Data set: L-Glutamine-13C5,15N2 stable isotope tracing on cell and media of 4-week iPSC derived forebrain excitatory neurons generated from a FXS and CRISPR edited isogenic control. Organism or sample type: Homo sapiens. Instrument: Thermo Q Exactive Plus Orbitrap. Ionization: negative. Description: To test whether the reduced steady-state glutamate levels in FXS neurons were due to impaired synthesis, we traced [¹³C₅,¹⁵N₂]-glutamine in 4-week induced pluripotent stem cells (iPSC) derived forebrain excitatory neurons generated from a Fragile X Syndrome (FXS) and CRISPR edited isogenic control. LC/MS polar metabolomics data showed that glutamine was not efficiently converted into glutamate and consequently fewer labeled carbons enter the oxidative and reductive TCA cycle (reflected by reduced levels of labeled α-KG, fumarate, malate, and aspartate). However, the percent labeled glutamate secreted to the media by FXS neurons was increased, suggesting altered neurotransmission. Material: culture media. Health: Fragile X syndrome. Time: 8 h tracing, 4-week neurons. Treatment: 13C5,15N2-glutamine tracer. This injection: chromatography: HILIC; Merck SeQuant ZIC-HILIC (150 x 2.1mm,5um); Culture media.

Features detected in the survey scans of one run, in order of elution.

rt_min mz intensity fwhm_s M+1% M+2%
10.84 189.078 8.6e5 28 - -
10.84 187.062 8.0e5 9 - -
10.84 119.024 7.9e5 9 - -
10.84 160.051 7.5e5 10 - -
10.84 172.062 7.4e5 9 - -
10.84 146.035 7.2e5 9 - -
10.84 149.046 6.9e5 26 - -
10.84 144.056 6.8e5 10 - -
10.84 202.073 6.8e5 9 - -
10.84 173.046 6.5e5 9 - -
10.84 116.024 6.1e5 9 - -
10.84 177.078 6.1e5 28 - -
10.84 146.071 6.0e5 9 - -
10.84 137.035 6.0e5 28 - -
10.84 198.078 5.9e5 9 - -
10.84 133.040 5.6e5 10 - -
10.84 184.062 5.4e5 9 - -
10.84 173.083 5.1e5 28 - -
10.84 214.073 5.0e5 9 - -
10.84 201.078 4.9e5 9 - -
10.84 216.089 4.8e5 28 - -
10.84 158.046 4.8e5 9 - -
10.84 117.019 4.8e5 4 - -
10.84 228.089 4.7e5 3 - -
10.84 190.073 4.6e5 28 - -
10.84 164.046 4.5e5 26 - -
10.84 150.030 4.5e5 9 - -
10.84 210.078 4.4e5 9 - -
10.84 135.055 4.3e5 26 - -
10.84 185.083 4.2e5 9 - -
10.84 174.067 4.1e5 10 - -
10.84 120.019 3.9e5 26 - -
10.84 89.013 3.8e5 9 - -
10.84 183.067 3.7e5 9 - -
10.84 123.019 3.7e5 28 - -
10.84 188.057 3.5e5 28 - -
10.84 205.073 3.4e5 9 - -
10.84 178.062 3.4e5 26 - -
10.84 108.056 3.4e5 28 - -
10.84 200.057 3.4e5 4 - -
10.84 213.089 3.3e5 9 - -
10.84 156.056 3.2e5 9 - -
10.84 147.030 3.2e5 10 - -
10.84 212.094 3.2e5 9 - -
10.84 225.089 3.2e5 7 - -
10.84 191.057 3.1e5 28 - -
10.84 196.062 3.1e5 10 - -
10.84 200.094 3.1e5 28 - -
10.84 199.062 3.0e5 9 - -
10.84 203.093 3.0e5 9 - -
10.84 193.072 2.9e5 26 - -
10.84 119.060 2.8e5 26 - -
10.84 155.036 2.8e5 9 - -
10.84 204.089 2.8e5 28 - -
10.84 158.035 2.8e5 9 - -
10.84 118.004 2.7e5 6 - -
10.84 243.100 2.7e5 3 - -
10.84 142.040 2.6e5 9 - -
10.84 211.073 2.6e5 9 - -
10.84 255.100 2.6e5 3 - -
10.84 185.046 2.6e5 6 - -
10.84 176.046 2.6e5 9 - -
10.84 226.073 2.6e5 3 - -
10.84 135.067 2.5e5 25 - -
10.84 159.030 2.5e5 26 - -
10.84 174.078 2.5e5 26 - -
10.84 241.084 2.4e5 4 - -
10.84 230.105 2.4e5 4 - -
10.84 143.035 2.4e5 15 - -
10.84 135.019 2.3e5 9 - -
10.84 165.077 2.3e5 28 - -
10.84 177.041 2.3e5 9 - -
10.84 169.051 2.3e5 7 - -
10.84 158.072 2.3e5 28 - -
10.84 213.078 2.3e5 9 - -
10.84 172.051 2.2e5 9 - -
10.84 203.057 2.2e5 10 - -
10.84 239.105 2.2e5 3 - -
10.84 144.019 2.2e5 6 - -
10.84 232.084 2.2e5 3 - -
10.84 176.057 2.1e5 9 - -
10.84 190.062 2.1e5 6 - -
10.84 199.073 2.1e5 9 - -
10.84 242.105 2.1e5 3 - -
10.84 162.078 2.0e5 28 - -
10.84 147.056 2.0e5 10 - -
10.84 229.084 2.0e5 4 - -
10.84 215.094 2.0e5 7 - -
10.84 237.090 2.0e5 4 - -
10.84 217.073 2.0e5 26 - -
10.84 218.068 1.9e5 9 - -
10.84 151.062 1.9e5 28 - -
10.84 115.029 1.9e5 9 - -
10.84 176.082 1.9e5 26 - -
10.84 219.089 1.9e5 9 - -
10.84 244.084 1.8e5 3 - -
10.84 149.035 1.8e5 26 - -
10.84 117.045 1.8e5 10 - -
10.84 170.047 1.8e5 7 - -
10.84 223.074 1.8e5 3 - -
10.84 182.047 1.7e5 9 - -
10.84 240.089 1.7e5 4 - -
10.84 267.100 1.7e5 7 - -
10.84 212.058 1.7e5 6 - -
10.84 162.030 1.7e5 28 - -
10.84 230.068 1.6e5 3 - -
10.92 173.008 5.1e5 22 - -
10.92 112.011 3.3e5 29 - -
10.92 115.021 2.5e5 29 - -
10.94 111.008 1.3e6 25 - -
10.94 129.018 3.9e5 25 - -
10.96 294.994 2.0e5 26 - -
10.99 113.014 2.3e5 25 - -
11.04 338.989 1.2e6 25 8 4
11.04 131.035 7.1e5 9 - -
11.06 136.051 6.7e5 16 - -
11.09 128.034 9.6e5 326 - -
11.23 252.925 2.2e5 52 - -
11.28 234.914 1.6e5 52 - -
11.33 136.051 1.0e6 9 - -
11.33 117.020 2.1e5 4 - -
11.57 213.089 3.0e5 20 - -
11.57 143.035 1.7e5 10 - -
11.57 136.949 1.7e5 94 - -
11.60 214.073 4.3e5 22 - -
11.60 135.055 4.1e5 22 - -
11.60 120.019 3.5e5 12 - -
11.60 185.083 3.2e5 10 - -
11.60 228.089 3.2e5 7 - -
11.60 117.020 3.2e5 10 - -
11.60 147.030 3.1e5 12 - -
11.60 212.094 2.7e5 16 - -
11.60 199.062 2.5e5 15 - -
11.60 142.040 2.5e5 20 - -
11.60 132.019 2.4e5 20 - -
11.60 135.019 2.3e5 22 - -
11.60 241.084 2.0e5 7 - -
11.60 229.084 1.9e5 6 3 -
11.60 199.073 1.9e5 20 - -
11.60 158.943 1.9e5 92 - -
11.60 237.089 1.9e5 4 4 -
11.60 226.073 1.8e5 7 - -
11.60 115.029 1.8e5 16 - -
11.60 149.035 1.8e5 16 - -
11.60 232.084 1.8e5 7 - -
11.60 243.100 1.7e5 7 3 -
11.60 255.100 1.6e5 13 5 4
11.60 230.105 1.6e5 7 - -
11.64 136.051 8.7e5 10 - -
11.79 237.871 1.8e5 42 - -
11.81 234.872 1.6e5 44 - -
11.86 238.870 1.8e5 44 - -
11.89 105.045 1.3e6 9 - -
11.89 90.009 1.3e6 7 - -
11.89 171.067 1.3e6 9 11 -
11.89 133.051 1.3e6 9 5 -
11.89 159.067 1.3e6 9 8 -
11.89 175.062 1.1e6 9 - -
11.89 162.066 9.9e5 9 - -
11.89 93.008 9.9e5 7 - -
11.89 107.024 9.9e5 9 - -
11.89 147.067 9.2e5 9 9 10
11.89 189.078 8.9e5 9 - -
11.89 186.078 8.9e5 9 8 10
11.89 108.019 8.6e5 9 - -
11.89 110.035 8.4e5 9 - -
11.89 95.024 8.3e5 22 - -
11.89 187.062 7.4e5 9 - -
11.89 160.051 7.0e5 9 - -
11.89 202.073 6.9e5 7 - -
11.89 144.056 6.9e5 9 - -
11.89 137.035 6.5e5 9 - -
11.89 119.024 6.4e5 9 - -
11.89 177.078 6.1e5 9 - -
11.89 146.035 6.1e5 9 - -
11.89 116.024 6.0e5 9 - -
11.89 173.046 6.0e5 9 - -
11.89 146.071 5.6e5 9 - -
11.89 198.078 5.5e5 9 - -
11.89 216.089 5.1e5 9 - -
11.89 164.046 5.0e5 7 - -
11.89 184.062 4.7e5 9 - -
11.89 201.078 4.6e5 9 - -
11.89 123.019 4.3e5 9 - -
11.89 190.073 4.3e5 31 - -
11.89 150.030 4.3e5 7 - -
11.89 117.019 4.2e5 4 - -
11.89 174.067 4.1e5 7 - -
11.89 166.061 4.0e5 9 - -
11.89 139.050 3.9e5 9 - -
11.89 188.057 3.9e5 9 - -
11.89 210.078 3.8e5 9 - -
11.89 228.089 3.8e5 6 - -
11.89 191.057 3.7e5 9 - -
11.89 89.013 3.6e5 7 - -
11.89 134.071 3.5e5 9 - -
11.89 147.030 3.4e5 7 - -
11.89 183.067 3.4e5 9 - -
11.89 205.073 3.3e5 9 - -
11.89 200.094 3.3e5 7 - -
11.89 161.082 3.2e5 9 - -
11.89 135.030 3.2e5 9 - -
11.89 225.089 3.2e5 6 - -
11.89 196.062 3.2e5 9 - -
11.89 140.046 3.2e5 9 - -
11.89 151.050 3.1e5 31 - -
11.89 191.093 3.1e5 7 - -
11.89 200.057 3.1e5 7 - -
11.89 160.062 3.1e5 7 - -
11.89 176.046 3.1e5 7 - -
11.89 96.055 2.9e5 9 - -
11.89 169.051 2.9e5 7 - -
11.89 204.089 2.8e5 7 - -
11.89 159.030 2.8e5 9 - -
11.89 199.062 2.8e5 9 - -
11.89 119.060 2.8e5 9 - -
11.89 110.043 2.7e5 9 - -
11.89 158.035 2.6e5 9 - -
11.89 240.871 2.6e5 43 - -
11.89 162.030 2.6e5 7 - -
11.89 164.082 2.5e5 36 - -
11.89 155.036 2.4e5 9 - -
11.89 135.067 2.4e5 9 - -
11.89 185.046 2.4e5 7 - -
11.89 143.035 2.4e5 7 - -
11.89 158.072 2.4e5 9 - -
11.89 172.051 2.3e5 9 - -
11.89 211.073 2.3e5 9 - -
11.89 154.061 2.3e5 64 - -
11.89 226.073 2.2e5 6 - -
11.89 176.082 2.2e5 9 - -
11.89 104.024 2.2e5 9 - -
11.89 170.046 2.2e5 7 - -
11.89 217.073 2.1e5 7 - -
11.89 176.057 2.1e5 9 - -
11.89 190.062 2.1e5 7 - -
11.89 229.084 2.1e5 5 2 -
11.89 213.078 2.0e5 9 - -
11.89 237.089 1.9e5 6 3 3
11.89 232.084 1.9e5 6 - -
11.89 218.068 1.9e5 7 - -
11.89 243.100 1.9e5 6 - -
11.89 207.088 1.9e5 9 - -
11.89 182.047 1.8e5 7 - -
11.89 242.105 1.8e5 6 - -
11.89 255.100 1.8e5 6 - -
11.89 230.105 1.8e5 6 - -
11.89 117.045 1.7e5 9 - -
11.89 244.084 1.7e5 5 - -
11.89 241.084 1.7e5 6 3 -
11.89 212.058 1.6e5 6 - -
11.89 215.094 1.6e5 9 - -
11.89 240.089 1.6e5 6 - -
11.91 150.066 1.0e6 31 - -
11.91 172.062 7.0e5 9 - -
11.91 149.046 6.8e5 9 - -
11.91 125.035 5.4e5 9 - -
11.91 111.019 4.9e5 29 - -
11.91 173.083 4.1e5 31 - -
11.91 158.046 3.8e5 9 - -
11.91 152.046 3.6e5 9 - -
11.91 178.062 3.4e5 9 - -
11.91 94.003 3.1e5 9 - -
11.91 108.056 3.1e5 31 - -
11.91 138.030 3.1e5 9 - -
11.91 203.093 2.5e5 9 - -
11.91 156.056 2.5e5 9 - -
11.91 174.078 2.3e5 9 - -
11.91 137.046 2.1e5 9 - -
11.91 165.077 2.0e5 9 - -
11.91 203.057 2.0e5 9 - -
11.91 162.078 2.0e5 9 - -
11.91 118.004 1.9e5 7 - -
11.91 76.003 1.8e5 6 - -
11.91 151.062 1.8e5 31 - -
11.91 98.035 1.8e5 14 - -
11.91 177.041 1.6e5 9 - -
12.01 78.958 9.4e5 10 - -
12.08 170.996 1.7e5 80 - -
12.10 153.066 3.8e5 23 - -
12.15 136.051 7.9e5 9 8 -
12.18 117.020 1.6e5 6 - -
12.20 172.957 7.2e5 49 - -
12.22 154.947 2.2e5 46 - -
12.27 136.051 8.3e5 13 - -
12.32 209.009 3.3e5 23 - -
12.34 165.019 1.8e5 26 - -
12.42 122.035 1.1e6 7 6 -
12.42 159.527 2.0e5 14 - -
12.42 160.062 1.8e5 16 - -
12.44 110.024 1.0e6 14 6 -
12.44 216.051 3.8e5 14 - -
12.44 284.042 2.5e5 12 15 -
12.44 325.080 2.3e5 12 24 22
12.44 419.988 1.6e5 11 18 -
12.45 663.116 2.4e5 10 27 7
12.47 342.045 8.5e5 14 13 3
12.47 440.022 2.0e5 15 - -
12.49 364.027 2.0e5 15 - -
12.51 93.008 5.5e5 17 - -
12.51 94.003 3.2e5 10 - -
12.51 176.046 2.1e5 16 - -
12.51 147.030 2.0e5 16 - -
12.51 135.030 1.8e5 16 - -
12.63 145.097 1.3e6 23 - -
12.73 136.051 8.4e5 7 8 -
12.83 136.051 8.8e5 6 - -
12.95 195.086 2.6e5 22 - -
12.95 232.925 1.9e5 56 - -
12.97 136.051 1.3e6 9 - -
12.97 174.107 1.7e5 22 - -
12.97 173.957 1.7e5 54 - -
13.00 131.082 5.3e5 20 - -
13.00 94.003 3.0e5 12 - -
13.02 117.020 2.7e5 12 - -
13.02 225.089 2.3e5 11 - -
13.02 155.036 1.7e5 12 - -
13.02 226.073 1.6e5 9 - -
13.02 217.073 1.6e5 10 - -
13.05 154.947 4.8e5 58 - -
13.05 179.124 4.0e5 22 - -
13.09 136.051 9.5e5 7 - -
13.17 194.905 8.6e5 38 - -
13.31 136.051 1.2e6 4 - -
13.46 119.024 8.3e5 38 - -
13.46 116.024 7.6e5 26 - -
13.46 198.078 6.8e5 28 - -
13.46 190.073 6.4e5 32 - -
13.46 139.050 5.2e5 41 - -
13.46 117.019 5.1e5 6 - -
13.46 228.089 4.8e5 16 - -
13.46 161.082 3.9e5 28 - -
13.46 158.035 3.6e5 26 - -
13.46 151.062 3.3e5 38 - -
13.46 199.062 3.2e5 26 - -
13.46 172.051 3.2e5 26 - -
13.46 191.093 3.1e5 38 - -
13.46 137.046 2.9e5 39 - -
13.46 226.073 2.8e5 16 - -
13.46 230.105 2.7e5 25 - -
13.46 147.055 2.3e5 39 - -
13.46 230.068 2.2e5 8 - -
13.46 237.089 2.2e5 25 - -
13.46 115.029 2.1e5 28 - -
13.46 94.040 1.9e5 26 - -
13.46 182.056 1.9e5 38 - -
13.46 192.077 1.9e5 26 - -
13.46 239.105 1.8e5 25 - -
13.46 164.065 1.8e5 26 - -
13.46 206.068 1.7e5 32 - -
13.46 269.116 1.6e5 7 - -
13.46 186.042 1.6e5 26 - -
13.46 271.096 1.6e5 4 - -
13.46 163.051 1.6e5 28 - -
13.48 122.071 1.6e5 28 - -
13.48 155.045 1.6e5 41 - -
13.51 146.046 1.7e5 26 - -
13.58 124.051 1.3e6 38 - -
13.58 150.066 1.3e6 39 - -
13.58 90.008 1.3e6 26 - -
13.58 162.066 1.2e6 28 - -
13.58 108.019 1.2e6 32 - -
13.58 147.067 1.2e6 28 - -
13.58 93.008 1.2e6 26 - -
13.58 186.078 1.1e6 28 9 11
13.58 189.078 1.1e6 28 10 -
13.58 149.046 1.0e6 31 - -
13.58 82.040 9.7e5 63 - -
13.58 187.062 9.7e5 26 - -
13.58 160.051 9.2e5 32 - -
13.58 161.046 9.2e5 28 - -
13.58 172.062 9.0e5 26 - -
13.58 146.035 8.9e5 26 - -
13.58 125.035 8.8e5 38 - -
13.58 177.077 8.8e5 26 - -
13.58 202.073 8.7e5 28 - -
13.58 137.035 8.5e5 39 - -
13.58 173.046 8.1e5 26 - -
13.58 144.056 7.9e5 26 - -
13.58 164.046 7.8e5 26 - -
13.58 111.019 7.3e5 38 - -
13.58 166.061 6.8e5 26 - -
13.58 216.089 6.5e5 28 - -
13.58 201.078 6.4e5 28 - -
13.58 152.046 6.3e5 38 - -
13.58 173.083 6.1e5 29 - -
13.58 150.030 5.9e5 32 - -
13.58 120.019 5.7e5 26 - -
13.58 138.066 5.6e5 41 - -
13.58 191.057 5.5e5 26 - -
13.58 123.019 5.4e5 38 - -
13.58 188.057 5.2e5 26 - -
13.58 174.067 5.1e5 26 - -
13.58 108.056 5.1e5 28 - -
13.58 178.062 5.0e5 38 - -
13.58 158.046 5.0e5 28 - -
13.58 138.030 4.9e5 39 - -
13.58 147.030 4.8e5 26 - -
13.58 140.046 4.7e5 38 - -
13.58 205.073 4.6e5 26 - -
